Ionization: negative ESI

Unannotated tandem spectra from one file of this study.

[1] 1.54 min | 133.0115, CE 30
71.0115 69
115.0008 100
115.9176 21

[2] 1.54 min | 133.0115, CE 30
71.0112 56
96.8579 100
115.0006 91

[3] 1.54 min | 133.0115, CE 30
71.0116 60
96.8609 37
115.0009 100

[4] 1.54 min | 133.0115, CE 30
71.0116 96
96.8590 55
115.0006 100

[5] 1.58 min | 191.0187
191.0191 100

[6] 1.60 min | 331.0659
331.0659 100

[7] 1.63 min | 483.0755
161.0424 100
162.0452 5
165.0371 58
166.0401 3
167.0328 3
309.1180 46
310.1201 6
313.1154 4
483.0759 96

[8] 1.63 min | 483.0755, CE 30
125.0214 35
169.0115 100

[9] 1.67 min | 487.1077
487.1075 100

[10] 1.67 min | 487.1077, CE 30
125.0217 29
169.0110 100
331.0639 39
469.0947 47
487.1054 87

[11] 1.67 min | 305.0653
305.0655 100

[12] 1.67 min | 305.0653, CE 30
125.0216 78
305.0645 100

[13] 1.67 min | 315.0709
301.0552 2
303.0497 17
304.0543 2
307.0445 10
309.0446 2
311.0759 7
315.0710 100

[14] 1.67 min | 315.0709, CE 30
72.9368 20
96.8624 30
108.0189 29
152.0086 57
153.0159 41
315.0706 100

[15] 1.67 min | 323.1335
311.0759 2
315.0710 25
323.1335 100

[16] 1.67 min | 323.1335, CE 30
59.0117 100
71.0116 29
72.8840 21
89.0220 24
96.8627 29
323.1323 83

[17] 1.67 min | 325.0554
325.0554 100

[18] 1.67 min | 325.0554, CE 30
72.5745 37
96.8608 83
169.0110 100

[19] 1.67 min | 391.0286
303.0489 4
307.0447 13
308.0468 2
309.0450 3
311.0759 7
315.0710 100
325.0554 57
326.0596 7
389.0256 2
391.0287 69

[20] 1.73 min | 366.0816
331.1018 42
332.1044 5
355.1018 38
356.1048 5
359.0967 6
366.0820 100

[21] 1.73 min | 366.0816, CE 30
160.0378 100
366.0807 36

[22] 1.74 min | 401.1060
218.1012 100
219.1038 8
401.1060 77

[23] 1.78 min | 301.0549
301.0551 100

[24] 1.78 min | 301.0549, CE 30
125.0213 23
168.0030 33
301.0542 100

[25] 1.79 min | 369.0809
301.0551 100
302.0584 10
345.0811 10
367.0664 17
369.0808 45

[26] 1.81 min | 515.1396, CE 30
93.0319 6
161.0218 5
179.0320 7
191.0534 100
353.0848 8
515.1371 17

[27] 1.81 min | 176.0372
173.0422 12
174.0461 1
176.0374 100

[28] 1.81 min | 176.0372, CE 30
83.0476 6
85.0268 8
87.0062 10
93.0317 17
109.0269 16
111.0422 9
129.0164 6
135.0423 100
176.0365 21

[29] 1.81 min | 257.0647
257.0646 100

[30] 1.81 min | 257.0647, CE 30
96.8590 5
135.0424 5
176.0369 100
179.0318 18

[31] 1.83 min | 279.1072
279.1074 100

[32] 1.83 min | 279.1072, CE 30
279.1064 100

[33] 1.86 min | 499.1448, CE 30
87.0061 24
93.0317 100
96.8596 42
111.0423 20
163.0371 18
173.0423 66
499.1437 86

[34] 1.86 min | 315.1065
315.1067 100

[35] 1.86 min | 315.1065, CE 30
123.0423 29
151.0013 14
153.0165 20
153.0527 100
169.0115 36

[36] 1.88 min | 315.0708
311.0761 6
315.0708 100

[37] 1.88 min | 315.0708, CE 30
109.0264 26
123.0414 37
153.0163 46
153.0527 100
315.0701 69

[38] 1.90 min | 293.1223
293.1223 100

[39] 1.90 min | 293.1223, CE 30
72.4692 100
96.8566 65
96.8633 83
293.1227 90

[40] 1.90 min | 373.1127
293.1223 71
294.1259 9
373.1127 100

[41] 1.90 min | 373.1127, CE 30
72.2765 59
96.8583 76
178.0240 51
193.0487 100

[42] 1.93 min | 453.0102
351.0725 13
353.0871 100
354.0891 17
375.0677 3
453.0106 2

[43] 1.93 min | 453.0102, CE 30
96.8581 100
262.9632 71

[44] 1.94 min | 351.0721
351.0725 100

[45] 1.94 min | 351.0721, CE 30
105.0322 6
133.0267 100
173.0427 13
177.0160 62
351.0703 10

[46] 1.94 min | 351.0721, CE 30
133.0269 100

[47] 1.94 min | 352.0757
351.0725 100
352.0763 13

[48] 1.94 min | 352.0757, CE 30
133.0268 95
134.0296 100
177.0161 49
178.0198 68

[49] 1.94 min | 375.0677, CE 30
201.0140 52
375.0674 100

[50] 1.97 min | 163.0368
161.0425 9
163.0369 100

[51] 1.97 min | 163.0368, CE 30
96.8584 6
118.9896 10
119.0473 100
163.0364 9
